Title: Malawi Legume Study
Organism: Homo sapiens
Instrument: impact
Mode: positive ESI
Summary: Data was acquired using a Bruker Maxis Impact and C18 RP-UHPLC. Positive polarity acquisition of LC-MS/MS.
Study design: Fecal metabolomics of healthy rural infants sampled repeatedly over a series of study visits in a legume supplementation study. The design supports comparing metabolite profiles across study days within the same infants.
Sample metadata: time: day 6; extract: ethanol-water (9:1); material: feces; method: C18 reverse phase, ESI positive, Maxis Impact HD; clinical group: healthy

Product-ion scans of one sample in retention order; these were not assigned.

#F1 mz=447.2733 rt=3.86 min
118.058;78 125.089;76 198.945;81 229.157;86 283.102;98 339.233;103 381.954;86 406.492;78 445.286;93 447.269;1000

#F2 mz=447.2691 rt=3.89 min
84.052;782 102.096;826 164.042;826 165.062;630 167.134;695 177.168;630 271.139;630 303.180;826 417.136;1000 424.066;695

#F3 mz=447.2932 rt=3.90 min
143.089;943 177.061;885 188.065;971 217.023;1000 233.036;943 259.111;971 412.222;914 414.764;943 422.985;885 423.149;943

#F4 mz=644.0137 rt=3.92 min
109.033;87 135.126;78 180.105;78 186.107;78 293.146;73 308.255;75 434.454;80 516.853;89 582.033;114 644.017;1000

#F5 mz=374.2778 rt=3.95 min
105.074;47 145.104;86 147.114;65 185.133;60 198.137;55 207.142;59 213.172;124 355.264;1000 356.265;321 357.269;70

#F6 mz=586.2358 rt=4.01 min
283.149;126 333.175;133 343.167;1000 344.175;229 357.209;153 359.118;105 406.207;112 464.212;135 509.184;124 527.206;126

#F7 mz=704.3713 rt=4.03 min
157.979;115 184.078;233 273.162;115 343.168;1000 429.961;115 591.317;555 592.318;312 593.311;115 644.018;612 645.013;112

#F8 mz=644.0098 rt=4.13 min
138.046;105 177.063;105 217.119;133 263.144;124 299.133;124 398.869;105 494.671;136 641.003;130 641.300;117 644.011;1000

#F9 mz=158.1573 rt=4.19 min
102.096;140 113.975;20 114.977;18 125.006;34 139.987;24 141.987;17 158.157;1000

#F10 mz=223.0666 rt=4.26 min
97.995;253 140.991;408 143.111;507 145.081;282 146.061;408 177.053;253 198.959;282 207.094;394 209.015;324 223.066;1000

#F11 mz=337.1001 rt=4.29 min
138.057;111 161.100;142 166.089;284 229.156;107 261.142;118 313.034;142 324.151;142 331.226;166 335.172;125 337.105;1000

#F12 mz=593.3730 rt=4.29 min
180.106;301 256.126;81 303.173;104 343.114;83 343.166;1000 344.168;345 345.167;106 466.234;125 467.241;148 591.320;713

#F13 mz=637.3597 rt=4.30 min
180.105;274 206.119;168 222.111;426 301.154;208 344.174;203 345.184;126 347.197;1000 348.198;285 492.251;132 635.282;161

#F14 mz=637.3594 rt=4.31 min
177.095;145 180.103;282 206.124;165 222.114;735 223.117;156 344.175;224 347.196;1000 348.206;514 492.066;140 635.283;142

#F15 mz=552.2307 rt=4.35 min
357.127;87 395.228;194 413.237;394 414.236;186 431.247;339 493.188;172 511.200;265 512.213;101 529.209;1000 530.220;209

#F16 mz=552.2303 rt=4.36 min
395.225;261 413.236;507 414.241;139 431.249;261 493.196;191 511.203;514 512.213;79 529.217;1000 530.220;298 531.214;109

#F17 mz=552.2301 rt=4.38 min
395.228;212 413.237;588 414.236;106 431.248;259 493.194;283 494.198;158 511.200;377 512.209;101 529.214;1000 530.216;277

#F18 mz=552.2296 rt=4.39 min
395.224;219 413.240;488 431.248;340 432.257;73 449.259;81 493.196;282 511.205;276 529.214;1000 530.217;276 531.218;110

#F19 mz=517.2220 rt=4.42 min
142.941;1000 144.936;89 159.118;68 160.949;101 357.283;92 358.279;73 416.237;59 435.115;59 489.858;66 517.218;332

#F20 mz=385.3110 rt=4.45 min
147.120;105 157.098;114 159.118;104 173.137;112 215.180;129 255.213;115 281.226;121 367.302;161 383.257;100 385.316;1000

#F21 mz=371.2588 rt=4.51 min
159.094;406 185.134;670 189.026;374 220.121;429 247.936;660 261.160;660 319.175;484 323.942;374 353.256;549 355.265;1000

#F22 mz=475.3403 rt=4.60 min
109.104;154 140.187;129 231.124;103 252.961;103 357.279;93 405.998;109 443.322;125 456.470;103 473.325;148 475.333;1000

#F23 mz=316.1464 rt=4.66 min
124.081;259 149.067;217 180.106;1000 204.035;132 222.046;252 240.055;329 258.062;214 301.156;117 303.171;429 316.143;139

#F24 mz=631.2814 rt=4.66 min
222.043;142 240.055;87 303.165;115 329.118;102 347.129;401 365.136;396 452.184;104 506.198;119 508.211;176 631.282;1000

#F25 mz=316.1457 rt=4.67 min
124.079;132 180.105;1000 181.108;148 196.070;72 222.043;131 240.057;251 258.062;197 303.172;446 304.173;115 316.143;117

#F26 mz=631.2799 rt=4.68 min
180.104;109 222.048;93 329.120;117 347.130;314 348.137;127 365.139;344 452.189;96 506.200;102 508.215;129 631.280;1000

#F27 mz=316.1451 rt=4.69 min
124.081;89 149.061;94 178.056;87 180.104;1000 181.108;115 222.048;151 224.057;111 240.053;162 258.065;149 303.172;325

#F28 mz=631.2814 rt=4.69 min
180.106;149 240.058;96 303.171;96 329.124;102 347.129;463 348.134;104 365.140;336 400.133;98 508.220;123 631.282;1000

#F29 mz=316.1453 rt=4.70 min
85.033;88 124.079;149 138.098;97 180.106;1000 196.066;119 222.047;214 240.057;160 241.057;122 258.065;153 303.172;240

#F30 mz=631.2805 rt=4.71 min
222.048;142 240.057;133 329.118;135 347.130;616 348.120;144 365.134;530 399.129;170 400.131;124 401.136;245 631.279;1000

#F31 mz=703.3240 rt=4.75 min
142.946;66 184.076;1000 230.093;60 388.190;74 433.139;74 446.977;58 502.493;91 644.011;374 645.017;95 647.348;72

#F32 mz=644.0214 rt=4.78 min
123.082;558 136.108;615 234.920;519 331.108;519 383.104;577 509.788;673 520.173;692 579.552;596 596.600;615 642.342;1000

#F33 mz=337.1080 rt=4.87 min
111.118;111 119.059;96 124.082;78 298.955;93 299.705;90 300.096;99 304.104;102 317.171;78 331.147;99 337.108;1000

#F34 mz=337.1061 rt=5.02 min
99.989;71 138.089;71 145.030;105 194.045;111 199.107;71 214.895;99 263.901;149 292.276;90 295.174;96 337.106;1000

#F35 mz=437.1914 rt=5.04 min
110.076;193 155.001;76 195.080;101 227.019;78 316.060;74 329.144;80 342.950;74 401.317;80 435.157;124 437.196;1000

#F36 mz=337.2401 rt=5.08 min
99.073;547 135.081;500 146.990;516 159.013;469 256.037;453 261.125;438 265.116;562 308.135;438 313.206;484 331.207;1000

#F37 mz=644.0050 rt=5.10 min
166.097;109 283.135;125 391.823;118 530.937;118 535.613;135 558.217;128 598.290;112 603.149;102 639.305;115 644.009;1000

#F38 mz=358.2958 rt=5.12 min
85.034;230 123.119;67 138.144;67 159.127;67 164.043;74 337.892;69 349.128;138 356.286;71 356.736;69 358.299;1000

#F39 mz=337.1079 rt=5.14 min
140.071;307 206.108;400 215.107;333 222.950;360 235.977;507 258.085;453 301.005;427 316.989;320 331.225;427 335.221;1000

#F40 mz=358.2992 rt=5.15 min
85.032;1000 111.119;333 172.952;346 228.986;420 237.100;395 238.935;407 336.085;333 342.008;420 342.144;432 356.223;370

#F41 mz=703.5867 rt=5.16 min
121.065;39 184.076;1000 186.082;56 224.913;36 357.173;39 481.041;40 644.014;133 645.014;52 645.958;39 703.577;253

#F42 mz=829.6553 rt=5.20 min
147.119;224 357.283;1000 358.284;417 383.334;900 384.331;281 401.342;785 402.343;364 419.358;295 431.245;176 437.363;323

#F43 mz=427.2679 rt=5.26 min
121.031;71 209.023;67 216.062;67 254.252;79 285.242;1000 286.245;144 311.168;61 365.210;106 408.257;61 427.266;69

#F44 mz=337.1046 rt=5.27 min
84.094;126 118.949;75 134.111;98 137.123;68 159.044;68 191.107;83 244.100;80 313.201;98 335.219;113 337.109;1000

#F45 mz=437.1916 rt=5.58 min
85.106;32 98.988;45 155.014;61 198.055;51 268.266;119 299.259;1000 300.263;78 379.236;43 415.237;31 422.266;217

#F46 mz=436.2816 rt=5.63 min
140.071;98 150.840;89 173.025;93 261.254;117 264.273;227 268.268;136 299.261;1000 321.147;170 422.264;167 436.287;672

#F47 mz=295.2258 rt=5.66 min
83.092;48 135.119;54 139.126;40 153.129;87 219.215;103 237.221;63 255.234;167 257.108;39 274.177;45 295.224;1000

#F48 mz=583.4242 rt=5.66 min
293.181;141 311.125;38 311.190;683 312.196;222 329.202;680 330.203;191 347.213;455 348.214;100 352.219;25 583.425;1000

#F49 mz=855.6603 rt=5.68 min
293.180;108 311.190;370 312.195;51 329.201;450 330.206;73 347.211;255 348.216;55 583.426;1000 584.428;363 585.430;74

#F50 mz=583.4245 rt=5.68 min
293.181;195 311.191;871 312.193;127 313.198;37 329.202;1000 330.204;187 347.212;591 348.215;99 349.213;45 583.424;904

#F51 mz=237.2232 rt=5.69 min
95.091;102 97.069;61 111.121;79 123.121;125 135.120;197 149.137;83 152.154;68 219.209;356 231.092;79 237.224;1000

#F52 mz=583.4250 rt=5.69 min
255.230;65 293.172;128 311.192;765 312.192;220 327.193;77 329.201;860 330.203;177 333.189;65 347.214;503 583.429;1000

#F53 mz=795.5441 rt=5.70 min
184.074;129 261.172;44 317.145;40 418.170;47 488.346;44 641.125;47 678.033;40 763.865;40 785.452;50 795.544;1000

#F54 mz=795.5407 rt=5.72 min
247.123;67 278.990;62 328.146;53 333.226;57 390.939;57 678.087;62 752.040;64 777.191;54 793.348;65 795.541;1000

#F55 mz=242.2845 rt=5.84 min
85.105;119 98.985;76 119.093;86 174.070;105 176.930;67 202.952;67 215.067;73 233.763;102 235.206;67 242.288;1000

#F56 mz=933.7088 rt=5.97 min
261.102;74 337.206;494 338.210;102 343.223;85 355.217;1000 356.221;209 373.226;89 635.456;987 636.458;398 637.462;94

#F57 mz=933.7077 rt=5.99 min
319.198;74 337.207;444 338.210;110 343.221;81 355.217;845 356.220;181 373.227;85 635.457;1000 636.460;391 637.462;82

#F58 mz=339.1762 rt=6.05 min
145.059;121 210.855;128 228.063;256 255.136;108 315.223;180 319.205;164 321.249;131 337.106;1000 337.208;128 339.178;672

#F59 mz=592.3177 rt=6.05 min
180.105;409 273.161;151 299.140;409 301.156;1000 302.160;161 303.173;604 304.177;77 313.275;80 343.159;111 466.229;156

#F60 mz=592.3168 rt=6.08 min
180.104;241 227.119;54 299.142;182 301.156;1000 302.162;168 303.171;295 343.160;57 466.231;144 467.239;55 590.302;62

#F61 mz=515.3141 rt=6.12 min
104.111;136 146.984;83 251.097;43 313.268;75 341.302;59 459.254;272 460.242;53 513.329;46 513.402;54 515.321;1000

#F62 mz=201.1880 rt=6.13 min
83.090;128 89.062;103 97.995;158 103.078;210 135.084;88 145.133;94 160.044;91 178.981;97 183.176;143 201.188;1000

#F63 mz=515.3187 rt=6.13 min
86.101;123 104.113;221 146.986;55 293.052;62 313.276;85 341.304;64 435.827;46 459.249;182 513.818;102 515.321;1000

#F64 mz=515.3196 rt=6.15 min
86.103;32 104.112;152 109.111;32 133.103;29 313.271;63 341.299;47 372.274;40 459.249;182 513.811;83 515.319;1000

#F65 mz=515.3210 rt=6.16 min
104.111;160 105.121;54 297.728;72 313.273;63 341.303;118 452.127;50 459.246;364 460.242;45 496.350;62 515.318;1000

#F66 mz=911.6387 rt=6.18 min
128.084;88 162.945;97 459.185;94 527.384;94 552.987;109 630.330;88 749.804;85 863.458;94 899.267;103 911.629;1000

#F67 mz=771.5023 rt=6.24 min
184.077;1000 225.166;588 302.110;608 332.178;627 381.039;588 459.252;745 640.420;588 685.141;588 698.790;745 726.030;667

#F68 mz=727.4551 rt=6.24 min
146.984;62 184.075;125 301.171;44 542.499;50 544.484;47 641.352;40 642.370;38 666.490;41 725.555;35 727.462;1000

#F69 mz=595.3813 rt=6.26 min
104.113;74 180.105;93 184.076;93 301.166;71 303.170;88 509.278;73 533.625;71 592.277;68 592.438;70 595.384;1000

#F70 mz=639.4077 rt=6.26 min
186.090;54 199.095;67 316.949;30 354.203;33 370.135;29 482.063;27 501.689;28 577.987;29 636.376;28 639.407;1000

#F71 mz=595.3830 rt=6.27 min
86.103;42 104.111;80 301.160;66 302.163;99 303.173;43 304.174;39 508.751;36 509.276;97 523.294;76 595.383;1000

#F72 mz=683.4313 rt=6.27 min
141.979;35 227.115;50 255.777;36 332.984;43 372.148;45 435.221;51 523.382;37 538.527;37 549.260;36 683.435;1000

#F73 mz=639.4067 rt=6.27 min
175.184;30 248.929;29 291.941;25 314.084;31 484.575;25 514.260;28 553.293;27 580.779;28 636.371;25 639.407;1000

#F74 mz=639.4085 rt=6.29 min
126.063;51 185.037;55 291.227;56 319.016;48 339.059;59 339.218;95 357.235;62 375.238;114 538.153;55 639.411;1000

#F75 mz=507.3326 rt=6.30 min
161.140;30 248.051;20 263.055;20 339.020;20 363.282;22 403.764;20 413.415;23 465.212;20 495.915;23 507.330;1000

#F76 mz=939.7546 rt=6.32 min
321.212;122 339.222;485 340.225;95 345.239;132 357.233;532 358.236;106 375.243;218 639.488;1000 640.491;405 641.494;103

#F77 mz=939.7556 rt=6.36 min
321.212;87 339.222;375 340.224;64 345.239;102 357.232;429 358.236;73 375.243;193 639.488;1000 640.491;372 641.494;80

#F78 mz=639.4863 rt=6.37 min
321.210;237 322.211;58 339.222;1000 340.226;181 341.228;44 357.233;812 358.237;171 375.243;400 376.245;123 639.487;902

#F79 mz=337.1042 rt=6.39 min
86.101;41 139.043;43 163.124;60 179.067;48 249.145;44 297.098;44 331.215;61 335.264;54 335.320;46 337.106;1000

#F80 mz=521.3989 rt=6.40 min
104.111;397 184.074;1000 339.227;227 339.291;166 362.257;244 371.257;169 372.273;353 518.327;149 518.346;190 521.401;400

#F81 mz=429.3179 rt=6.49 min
85.033;584 113.129;92 362.109;87 362.226;84 365.168;145 368.281;90 410.119;87 426.355;656 427.364;1000 429.315;847

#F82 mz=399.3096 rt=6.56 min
84.088;144 85.033;1000 117.985;149 132.019;140 184.075;392 327.227;153 337.214;135 341.268;333 357.190;131 379.264;288

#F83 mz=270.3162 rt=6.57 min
85.036;77 85.107;54 98.991;54 111.121;74 123.016;97 165.062;62 172.957;54 197.183;85 241.188;71 270.319;1000

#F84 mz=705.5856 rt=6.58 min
125.004;43 184.076;1000 185.078;56 563.505;20 566.546;12 703.575;253 705.588;103

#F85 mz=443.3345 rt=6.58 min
85.038;79 140.069;84 165.093;125 283.047;95 288.117;74 292.793;79 302.170;82 388.204;74 398.979;79 443.337;1000

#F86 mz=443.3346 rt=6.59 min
141.022;84 147.117;47 155.020;72 187.036;53 198.962;48 240.027;47 321.211;59 401.214;66 441.282;103 443.335;1000

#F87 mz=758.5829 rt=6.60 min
125.005;27 140.071;33 184.075;1000 185.076;79 186.076;25 367.199;23 447.351;23 466.263;32 509.350;26 638.985;27

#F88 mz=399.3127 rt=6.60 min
85.033;515 154.942;111 246.920;97 264.285;120 267.171;97 281.152;92 317.204;161 337.199;189 341.271;117 399.312;1000

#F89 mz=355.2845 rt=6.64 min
75.028;106 95.091;354 107.089;99 184.077;121 245.234;193 263.233;124 331.309;214 337.203;165 353.208;106 355.281;1000

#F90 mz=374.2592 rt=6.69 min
131.007;188 149.007;133 170.078;140 243.144;244 305.683;148 337.201;184 337.280;159 354.390;133 372.237;196 374.260;1000

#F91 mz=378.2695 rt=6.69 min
107.088;138 133.093;144 190.995;133 208.058;155 223.171;133 251.030;188 330.751;138 336.995;133 376.389;199 378.268;1000

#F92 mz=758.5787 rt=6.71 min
125.005;40 146.986;23 161.004;18 184.076;1000 185.080;98 244.147;20 313.291;26 496.343;18 677.302;19 758.573;178

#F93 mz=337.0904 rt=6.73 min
107.045;568 109.104;757 138.061;622 179.005;1000 259.052;622 266.835;649 293.016;622 329.182;973 335.160;676 335.347;865

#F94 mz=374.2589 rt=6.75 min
123.123;52 131.005;100 149.015;263 245.229;54 263.238;116 319.196;49 337.206;432 338.208;55 355.217;80 374.259;1000

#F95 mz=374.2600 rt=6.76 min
95.094;87 131.006;59 149.013;88 167.027;90 263.238;73 319.194;64 337.204;173 339.218;58 372.316;59 374.261;1000

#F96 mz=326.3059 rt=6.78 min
79.060;68 83.091;204 105.079;131 121.102;79 137.129;86 247.247;118 266.122;84 309.277;97 324.337;79 326.309;1000

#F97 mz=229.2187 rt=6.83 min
81.076;95 83.055;69 83.090;93 85.106;261 89.065;252 101.068;66 103.080;119 117.095;74 131.109;52 229.219;1000

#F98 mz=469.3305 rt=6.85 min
136.083;192 182.082;173 294.323;166 328.306;147 369.282;179 392.298;156 466.331;365 467.302;160 467.348;222 469.333;1000

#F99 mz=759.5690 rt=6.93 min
86.102;16 125.005;26 184.029;16 184.077;1000 185.082;90 239.018;16 608.172;19 676.275;16 756.533;21 759.572;210

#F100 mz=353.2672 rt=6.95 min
86.104;120 95.092;102 125.006;281 184.076;819 185.084;115 264.270;436 313.295;99 330.212;99 331.212;102 353.266;1000

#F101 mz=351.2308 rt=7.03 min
184.029;54 184.074;385 189.780;68 264.270;85 295.200;63 313.219;59 329.686;77 331.216;236 349.202;92 351.230;1000

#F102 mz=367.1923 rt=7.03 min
77.041;67 131.118;54 155.087;65 235.241;65 265.071;56 266.101;93 283.147;74 326.684;87 365.145;134 367.194;1000

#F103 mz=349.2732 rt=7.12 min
147.065;37 165.093;43 173.144;35 180.109;35 184.074;209 243.072;46 264.267;83 275.205;44 342.799;32 349.273;1000

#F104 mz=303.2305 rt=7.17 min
107.052;76 109.108;59 111.081;68 133.103;85 153.091;59 176.095;73 217.107;59 270.148;65 301.235;59 303.229;1000

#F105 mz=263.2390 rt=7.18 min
81.077;105 91.048;96 95.092;205 119.077;85 127.114;120 133.104;108 159.125;94 167.145;102 245.231;184 263.241;1000

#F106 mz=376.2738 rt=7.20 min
112.029;390 130.999;493 186.164;442 230.118;416 265.253;766 321.206;493 339.229;493 339.267;506 369.742;559 376.275;1000

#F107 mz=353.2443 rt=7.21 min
95.021;148 97.106;108 125.007;115 184.077;1000 239.240;95 264.266;140 265.273;88 331.253;93 331.299;203 353.247;326

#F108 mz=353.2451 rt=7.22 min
82.070;103 95.089;227 116.075;93 184.076;1000 239.236;159 243.989;90 264.269;511 265.272;143 331.303;156 343.739;90

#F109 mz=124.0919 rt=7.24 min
115.969;43 116.976;106 124.091;1000

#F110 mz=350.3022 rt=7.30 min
111.087;100 151.149;86 184.074;412 205.156;66 264.271;113 266.103;63 334.267;70 335.309;73 343.294;163 350.304;1000

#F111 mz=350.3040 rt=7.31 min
86.105;108 137.135;47 184.075;259 218.105;74 264.267;93 267.270;42 306.102;38 343.793;74 348.114;34 350.305;1000

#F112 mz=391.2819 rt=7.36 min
142.991;79 153.029;68 192.995;73 345.217;106 346.219;152 363.209;87 376.245;95 380.765;76 389.228;65 391.285;1000

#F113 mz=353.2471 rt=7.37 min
90.060;94 114.858;103 184.077;1000 185.080;134 256.247;141 264.272;191 313.304;106 331.303;184 349.312;141 351.226;256

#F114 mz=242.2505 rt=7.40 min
119.101;97 140.149;109 141.987;125 186.917;125 210.187;129 242.249;1000

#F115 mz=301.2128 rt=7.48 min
85.107;43 103.081;43 109.105;36 239.238;45 240.243;78 257.249;47 258.253;139 259.251;42 276.262;58 301.212;1000

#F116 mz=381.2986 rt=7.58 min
81.077;160 83.089;79 174.992;74 189.009;125 203.022;86 338.350;92 339.186;148 357.197;120 379.289;74 381.297;1000

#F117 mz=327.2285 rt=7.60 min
83.091;96 93.080;122 115.079;122 155.162;99 157.129;93 165.173;93 184.176;84 243.116;122 265.250;102 327.229;1000

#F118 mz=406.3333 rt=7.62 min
85.091;84 107.055;95 131.075;87 166.081;98 251.072;73 318.837;89 321.209;89 339.226;133 360.318;122 406.328;1000
